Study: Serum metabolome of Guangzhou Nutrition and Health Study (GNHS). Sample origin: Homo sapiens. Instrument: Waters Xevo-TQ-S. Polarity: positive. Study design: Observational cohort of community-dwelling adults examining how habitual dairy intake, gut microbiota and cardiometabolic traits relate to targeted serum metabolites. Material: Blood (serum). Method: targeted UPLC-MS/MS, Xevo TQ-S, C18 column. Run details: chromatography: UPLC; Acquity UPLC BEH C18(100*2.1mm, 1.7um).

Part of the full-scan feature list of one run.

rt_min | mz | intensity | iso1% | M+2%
12.25 | 538.200 | 3.7e3 | - | -
12.28 | 387.100 | 1.0e3 | - | -
12.32 | 399.100 | 1.8e4 | - | -
12.37 | 435.100 | 5.5e3 | - | -
12.39 | 387.100 | 3.5e3 | - | -
12.39 | 263.100 | 2.9e3 | - | -
12.40 | 401.100 | 3.6e3 | - | -
12.41 | 399.100 | 4.2e4 | - | -
12.45 | 263.100 | 4.6e3 | - | -
12.48 | 401.100 | 9.5e3 | - | -
12.48 | 435.100 | 8.3e3 | - | -
12.51 | 535.200 | 2.6e3 | - | -
12.52 | 401.100 | 5.5e3 | - | -
12.54 | 399.100 | 3.3e4 | - | -
12.59 | 563.200 | 5.4e3 | - | -
12.63 | 401.100 | 7.7e3 | - | -
12.65 | 263.100 | 3.1e3 | - | -
12.73 | 387.100 | 5.0e3 | - | -
12.75 | 401.100 | 4.4e3 | - | -
12.78 | 538.080 | 4.9e3 | - | -
12.80 | 387.100 | 8.4e3 | - | -
12.83 | 538.200 | 6.1e3 | - | -
12.84 | 387.100 | 9.2e3 | - | -
12.84 | 583.200 | 2.0e3 | - | -
12.85 | 401.100 | 1.0e4 | - | -
12.88 | 538.080 | 9.8e3 | - | -
12.92 | 538.200 | 4.8e3 | - | -
